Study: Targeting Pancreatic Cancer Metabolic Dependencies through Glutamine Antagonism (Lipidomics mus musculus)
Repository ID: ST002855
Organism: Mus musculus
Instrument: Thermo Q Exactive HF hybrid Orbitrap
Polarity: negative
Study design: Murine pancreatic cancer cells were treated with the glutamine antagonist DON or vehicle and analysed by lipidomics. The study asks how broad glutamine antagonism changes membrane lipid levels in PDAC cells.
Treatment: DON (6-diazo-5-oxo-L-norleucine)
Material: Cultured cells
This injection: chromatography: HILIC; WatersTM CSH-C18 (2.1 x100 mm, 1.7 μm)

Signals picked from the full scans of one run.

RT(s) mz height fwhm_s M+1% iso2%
1171 421.2449 1.5e4 11 - -
1171 437.2038 1.5e4 5 - -
1171 410.2038 1.4e4 8 - -
1171 353.1459 1.4e4 5 - -
1171 425.2037 1.4e4 7 - -
1171 402.1775 1.4e4 8 - -
1171 409.2448 1.4e4 9 - -
1171 422.2401 1.4e4 11 - -
1171 411.1879 1.4e4 7 - -
1171 416.1934 1.4e4 5 - -
1171 417.2137 1.4e4 8 - -
1171 423.2243 1.4e4 8 - -
1171 366.1773 1.4e4 8 - -
1171 406.1724 1.4e4 7 - -
1171 421.1721 1.4e4 5 - -
1171 465.2348 1.3e4 8 - -
1171 396.1879 1.3e4 7 - -
1171 451.2197 1.3e4 9 - -
1171 440.2142 1.3e4 8 - -
1171 439.2193 1.3e4 7 - -
1171 451.2557 1.3e4 9 - -
1171 409.1723 1.3e4 5 - -
1171 397.2084 1.3e4 8 - -
1171 433.2085 1.3e4 7 - -
1171 449.2404 1.3e4 8 - -
1171 441.2348 1.3e4 8 - -
1171 508.2405 1.3e4 5 - -
1171 351.1302 1.2e4 5 - -
1171 423.2606 1.2e4 9 - -
1171 352.1981 1.2e4 7 - -
1171 392.1569 1.2e4 5 - -
1171 424.1832 1.2e4 5 - -
1171 496.2407 1.1e4 8 - -
1171 467.2504 1.1e4 9 - -
1171 412.1832 1.1e4 5 - -
1171 495.2455 1.1e4 5 - -
1171 467.2140 1.1e4 7 - -
1171 439.2555 1.1e4 9 - -
1171 456.2094 1.1e4 8 - -
1171 380.1569 1.1e4 7 - -
1171 382.1725 1.0e4 11 - -
1171 442.2300 1.0e4 8 - -
1171 469.2296 9.9e3 8 - -
1171 383.2292 9.9e3 8 - -
1171 426.2351 9.7e3 9 - -
1171 437.2761 9.6e3 9 - -
1171 398.2036 9.4e3 8 - -
1171 352.2345 9.4e3 11 - -
1171 414.1985 9.3e3 8 - -
1171 369.2133 9.3e3 8 - -
1171 398.1674 9.2e3 5 - -
1171 497.2613 8.8e3 8 - -
1171 355.1980 8.7e3 9 - -
1171 369.1771 8.5e3 8 - -
1171 413.2037 8.4e3 7 - -
1171 379.2086 8.3e3 11 - -
1171 350.2189 8.2e3 9 - -
1171 511.2515 8.0e3 9 - -
1171 493.2662 7.8e3 8 - -
1171 411.0627 7.7e3 11 - -
1171 484.2764 7.7e3 8 - -
1171 429.2353 6.0e3 20 - -
1172 363.2030 3.0e4 11 - -
1172 361.1873 2.9e4 8 - -
1172 375.2029 2.6e4 9 - -
1172 376.1982 2.6e4 8 - -
1172 359.1717 2.5e4 9 - -
1172 362.1826 2.5e4 8 - -
1172 351.2029 2.5e4 9 - -
1172 358.1877 2.5e4 8 - -
1172 360.2033 2.4e4 11 - -
1172 365.2547 2.3e4 11 - -
1172 377.2186 2.3e4 11 - -
1172 362.2190 2.2e4 11 - -
1172 379.2342 2.2e4 11 - -
1172 407.1929 2.2e4 7 - -
1172 393.2137 2.1e4 9 - -
1172 407.2291 2.1e4 9 - -
1172 374.1825 2.1e4 8 - -
1172 389.1824 2.1e4 7 - -
1172 390.1777 2.1e4 8 - -
1172 405.2135 2.0e4 8 - -
1172 378.1775 2.0e4 7 - -
1172 390.2140 2.0e4 9 - -
1172 408.1882 2.0e4 7 - -
1172 388.1984 1.9e4 9 - -
1172 372.1669 1.9e4 7 - -
1172 392.1933 1.9e4 8 - -
1172 404.2295 1.8e4 11 - -
1172 388.1620 1.8e4 5 - -
1172 404.1932 1.8e4 7 - -
1172 406.2451 1.8e4 9 - -
1172 389.2188 1.8e4 11 - -
1172 364.2346 1.8e4 11 - -
1172 373.1873 1.8e4 8 - -
1172 392.2296 1.8e4 11 - -
1172 420.2246 1.8e4 9 - -
1172 391.2343 1.8e4 11 - -
1172 406.2088 1.8e4 8 - -
1172 394.2087 1.7e4 8 - -
1172 364.1619 1.7e4 7 - -
1172 402.2140 1.7e4 9 - -
1172 454.2302 1.7e4 8 - -
1172 434.2036 1.7e4 7 - -
1172 362.1462 1.7e4 5 - -
1172 389.2298 1.7e4 11 - -
1172 358.1514 1.6e4 9 - -
1172 418.2090 1.6e4 8 - -
1172 357.1562 1.6e4 5 - -
1172 435.2244 1.6e4 8 - -
1172 450.2350 1.6e4 8 - -
1172 373.1510 1.6e4 7 - -
1172 419.2294 1.6e4 9 - -
1172 438.2349 1.6e4 9 - -
1172 466.2299 1.6e4 8 - -
1172 448.2195 1.6e4 7 - -
1172 356.1720 1.5e4 9 - -
1172 376.1619 1.5e4 7 - -
1172 386.1827 1.5e4 7 - -
1172 361.1984 1.5e4 12 - -
1172 394.1723 1.5e4 7 - -
1172 380.1931 1.5e4 8 - -
1172 478.2300 1.5e4 9 - -
1172 468.2454 1.5e4 8 - -
1172 437.2398 1.5e4 9 - -
1172 480.2456 1.5e4 9 - -
1172 468.2094 1.5e4 7 - -
1172 452.2144 1.4e4 8 - -
1172 447.2248 1.4e4 8 - -
1172 359.1828 1.4e4 7 - -
1172 453.2352 1.4e4 8 - -
1172 433.2196 1.4e4 7 - -
1172 357.1924 1.4e4 11 - -
1172 492.2457 1.4e4 8 - -
1172 387.2030 1.4e4 9 - -
1172 432.2246 1.4e4 11 - -
1172 450.1988 1.4e4 5 - -
1172 371.1718 1.4e4 9 - -
1172 464.2141 1.4e4 9 - -
1172 411.2243 1.4e4 8 - -
1172 452.2507 1.4e4 9 - -
1172 446.2042 1.3e4 5 - -
1172 420.1883 1.3e4 9 - -
1172 419.2041 1.3e4 8 - -
1172 462.1987 1.3e4 8 - -
1172 391.2092 1.3e4 8 - -
1172 482.2249 1.3e4 8 - -
1172 400.1983 1.3e4 8 - -
1172 383.1930 1.3e4 7 - -
1172 384.2034 1.3e4 7 - -
1172 479.2251 1.3e4 7 - -
1172 423.1987 1.3e4 8 - -
1172 370.1874 1.3e4 9 - -
1172 462.2353 1.2e4 8 - -
1172 425.2401 1.2e4 8 - -
1172 433.2450 1.2e4 9 - -
1172 435.2606 1.2e4 9 - -
1172 426.1989 1.2e4 9 - -
1172 393.1883 1.2e4 8 - -
1172 482.2611 1.2e4 8 - -
1172 510.2561 1.2e4 8 - -
1172 465.2458 1.2e4 9 - -
1172 449.2149 1.2e4 8 - -
1172 377.2296 1.2e4 9 - -
1172 430.2090 1.2e4 9 - -
1172 481.2410 1.2e4 8 - -
1172 463.2557 1.2e4 8 - -
1172 401.1823 1.2e4 7 - -
1172 464.2505 1.2e4 11 - -
1172 466.2662 1.2e4 9 - -
1172 385.1984 1.2e4 9 - -
1172 463.2198 1.2e4 5 - -
1172 366.2136 1.2e4 9 - -
1172 484.2406 1.2e4 7 - -
1172 455.2507 1.2e4 9 - -
1172 421.1835 1.2e4 7 - -
1172 380.2294 1.2e4 11 - -
1172 412.2195 1.2e4 8 - -
1172 435.1991 1.2e4 8 - -
1172 375.1775 1.2e4 7 - -
1172 451.2299 1.2e4 8 - -
1172 403.2090 1.2e4 8 - -
1172 389.1934 1.2e4 11 - -
1172 405.2246 1.1e4 8 - -
1172 407.2656 1.1e4 9 - -
1172 483.2455 1.1e4 8 - -
1172 431.2294 1.1e4 8 - -
1172 481.2662 1.1e4 8 - -
1172 387.1778 1.1e4 7 - -
1172 435.2350 1.1e4 9 - -
1172 512.2717 1.1e4 8 - -
1172 377.1932 1.1e4 7 - -
1172 494.2250 1.1e4 7 - -
1172 476.2506 1.1e4 9 - -
1172 379.1724 1.1e4 7 - -
1172 434.1694 1.1e4 11 - -
1172 417.1888 1.1e4 7 - -
1172 498.2564 1.1e4 9 - -
1172 419.2405 1.1e4 12 - -
1172 446.2401 1.1e4 9 - -
1172 444.2245 1.1e4 8 - -
1172 414.2141 1.1e4 7 - -
1172 361.1619 1.1e4 7 - -
1172 453.2096 1.1e4 9 - -
1172 363.2141 1.0e4 12 - -
1172 494.2613 1.0e4 8 - -
1172 431.2040 1.0e4 7 - -
1172 508.2767 1.0e4 9 - -
1172 415.2095 1.0e4 8 - -
1172 506.2611 1.0e4 9 - -
1172 469.2662 1.0e4 9 - -
1172 447.2353 1.0e4 7 - -
1172 396.2242 1.0e4 9 - -
1172 405.1883 1.0e4 8 - -
1172 437.2142 1.0e4 9 - -
1172 428.2142 1.0e4 8 - -
1172 401.2185 1.0e4 9 - -
1172 421.2196 1.0e4 9 - -
1172 408.2608 1.0e4 9 - -
1172 461.2405 1.0e4 8 - -
1172 463.2301 1.0e4 8 - -
1172 410.1675 1.0e4 5 - -
1172 476.2142 9.9e3 8 - -
1172 407.2038 9.7e3 9 - -
1172 357.1673 9.7e3 8 - -
1172 427.2192 9.7e3 9 - -
1172 453.2713 9.7e3 11 - -
1172 448.1845 9.7e3 8 - -
1172 419.2657 9.6e3 11 - -
1172 366.2500 9.6e3 9 - -
1172 460.2198 9.6e3 7 - -
1172 355.1768 9.6e3 9 - -
1172 479.2614 9.5e3 8 - -
1172 524.2718 9.5e3 8 - -
1172 467.2250 9.4e3 9 - -
1172 495.2565 9.4e3 9 - -
1172 363.1774 9.4e3 7 - -
1172 496.2770 9.3e3 9 - -
1172 465.2711 9.1e3 8 - -
1172 393.2246 9.1e3 9 - -
1172 526.2512 9.1e3 8 - -
1172 445.2197 8.8e3 11 - -
1172 467.2868 8.7e3 9 - -
1172 445.2453 8.7e3 7 - -
1172 405.2610 8.6e3 16 - -
1172 374.2552 8.4e3 15 - -
1172 511.2766 8.4e3 8 - -
1172 522.2560 8.4e3 9 - -
1172 442.1937 8.4e3 5 - -
1172 382.2088 8.4e3 8 - -
1172 471.2456 8.3e3 11 - -
1172 505.2411 8.1e3 8 - -
1172 485.2613 8.1e3 11 - -
1172 462.2461 8.0e3 7 - -
1172 481.3026 8.0e3 9 - -
1172 493.2772 7.8e3 9 - -
1172 379.2451 7.7e3 11 - -
1172 480.2819 7.7e3 12 - -
1172 490.2663 7.7e3 9 - -
1172 458.2404 7.6e3 7 - -
1172 526.2875 7.5e3 8 - -
1172 520.2767 7.5e3 9 - -
1172 538.2875 7.2e3 8 - -
1172 411.2602 7.2e3 9 - -
1172 427.2554 6.8e3 12 - -
1174 374.2189 2.2e4 12 - -
1174 361.2237 2.1e4 11 - -
1174 376.2345 2.0e4 11 - -
1174 359.2081 1.9e4 9 - -
1174 358.2240 1.9e4 12 - -
1174 393.2500 1.8e4 11 - -
1174 388.2347 1.8e4 11 - -
1174 372.2032 1.7e4 11 - -
1174 390.2504 1.6e4 11 - -
1174 377.2549 1.6e4 11 - -
1174 360.2397 1.6e4 9 - -
1174 420.2609 1.6e4 11 - -
1174 436.2556 1.5e4 9 - -
1174 375.2393 1.5e4 11 - -
1174 418.2454 1.5e4 12 - -
1174 387.2141 1.5e4 12 - -
1174 386.2190 1.4e4 11 - -
1174 448.2558 1.4e4 11 - -
1174 356.2083 1.4e4 11 - -
1174 373.1983 1.4e4 9 - -
1174 357.2035 1.4e4 25 - -
1174 375.2140 1.3e4 15 - -
1174 405.2498 1.3e4 11 - -
1174 434.2400 1.3e4 11 - -
1174 403.2342 1.3e4 11 - -
1174 431.2402 1.3e4 9 - -
1174 401.2297 1.3e4 9 - -
1174 417.2249 1.3e4 9 - -
1174 400.2346 1.3e4 11 - -
1174 430.2453 1.2e4 11 - -
1174 450.2713 1.2e4 11 - -
1174 373.2347 1.2e4 16 - -
1174 416.2298 1.2e4 11 - -
1174 371.2190 1.2e4 25 - -
1174 462.2715 1.2e4 8 - -
1174 369.2033 1.2e4 23 - -
1174 432.2607 1.2e4 11 - -
1174 354.1926 1.2e4 16 - -
1174 478.2661 1.1e4 11 - -
1174 379.2705 1.1e4 9 - -
1174 371.2081 1.1e4 11 - -
1174 361.2347 1.1e4 13 - -
1174 446.2764 1.1e4 8 - -
1174 417.2501 1.1e4 9 - -
1174 403.2454 1.1e4 16 - -
1174 476.2869 1.1e4 9 - -
1174 389.2550 1.1e4 9 - -
1174 399.2142 1.1e4 15 - -
1174 445.2558 1.1e4 8 - -
1174 433.2558 1.1e4 9 - -
1174 387.2393 1.1e4 9 - -
1174 355.1878 1.1e4 20 - -
1174 362.2553 1.0e4 13 - -
1174 421.2813 1.0e4 11 - -
1174 460.2559 1.0e4 11 - -
1174 422.2765 1.0e4 12 - -
1174 395.2654 1.0e4 8 - -
1174 407.2402 1.0e4 11 - -
1174 434.2764 1.0e4 9 - -
1174 394.2449 1.0e4 13 - -
1174 424.2556 1.0e4 9 - -
1174 461.2511 9.9e3 9 - -
1174 444.2609 9.7e3 8 - -
1174 463.2667 9.6e3 9 - -
1174 421.2561 9.3e3 11 - -
1174 464.2868 9.2e3 9 - -
1174 413.2299 9.1e3 19 - -
1174 391.2454 9.1e3 16 - -
1174 392.2659 9.0e3 12 - -
1174 398.2189 9.0e3 12 - -
1174 402.2251 9.0e3 21 - -
1174 410.2399 8.9e3 9 - -
1174 449.2506 8.9e3 9 - -
1174 492.2820 8.8e3 11 - -
1174 415.2455 8.8e3 21 - -
1174 409.2811 8.8e3 8 - -
1174 449.2763 8.8e3 11 - -
1174 467.2613 8.7e3 7 - -
1174 435.2714 8.7e3 7 - -
1174 414.2503 8.7e3 17 - -
1174 454.2663 8.6e3 9 - -
1174 391.2706 8.6e3 9 - -
1174 432.2353 8.5e3 11 - -
1174 401.1934 8.4e3 8 - -
1174 355.2241 8.4e3 35 - -
1174 509.2720 8.2e3 9 - -
1174 419.2768 8.0e3 12 - -
1174 479.2866 7.9e3 8 - -
1174 474.2714 7.9e3 8 - -
1174 451.2662 7.8e3 8 - -
1174 463.2920 7.5e3 8 - -
1174 437.2504 7.4e3 9 - -
1174 522.2922 7.2e3 9 - -
1174 494.2976 7.1e3 8 - -
1174 425.2762 6.8e3 8 - -
1175 359.2191 1.5e4 23 - -
1175 385.2347 1.4e4 19 - -
1175 378.2501 1.3e4 12 - -
1175 373.2237 1.3e4 11 - -
1175 402.2501 1.3e4 12 - -
1175 404.2658 1.2e4 11 - -
1175 370.2238 1.2e4 19 - -
1175 372.2395 1.0e4 13 - -
1175 438.2712 9.8e3 11 - -
1175 475.2664 9.5e3 8 - -
1175 489.2822 9.1e3 5 - -
1175 417.2611 8.9e3 21 - -
1175 431.2765 8.7e3 15 - -
1175 416.2659 8.5e3 8 - -
1175 461.2871 8.5e3 5 - -
1175 478.3025 8.5e3 5 - -
1175 359.2442 8.4e3 7 - -
1175 447.2711 8.2e3 8 - -
1175 504.2821 8.2e3 11 - -
1175 427.2453 6.3e3 17 - -
1176 384.2396 7.7e3 15 - -
1180 386.1936 5.8e3 15 - -
1182 397.2346 9.7e3 25 - -
1182 398.1936 7.9e3 15 - -
1183 491.3597 1.8e4 11 29 -
1183 449.3127 8.3e3 12 - -
1183 381.2036 8.3e3 15 - -
1183 353.2085 8.0e3 37 - -
1183 367.1877 7.6e3 13 - -
1183 411.2505 6.4e3 16 - -
1183 395.2191 6.4e3 12 - -
1184 377.2731 2.8e4 12 20 -
1184 383.2192 1.3e4 25 - -
1184 380.2195 7.7e3 9 - -
1184 368.2193 7.1e3 11 - -
1184 442.2562 6.8e3 13 - -
1184 419.3202 6.8e3 8 - -
1184 424.2457 6.7e3 9 - -
1184 400.2455 5.7e3 16 - -
1184 426.2252 5.6e3 12 - -
1184 412.2095 5.2e3 8 - -
1186 497.8129 1.6e4 12 - -
1186 512.7997 1.4e4 11 - -
1186 381.1089 9.9e3 15 - -
1186 398.2298 7.2e3 15 - -
1186 356.1829 6.4e3 13 - -
1186 396.2143 6.1e3 11 - -
1186 352.1881 6.1e3 12 - -
1187 492.1092 6.0e3 9 - -
1187 494.1064 6.0e3 9 - -
1188 526.8154 3.1e4 13 17 18
1188 509.8330 1.3e4 13 - -
1191 633.8251 6.7e3 9 - -
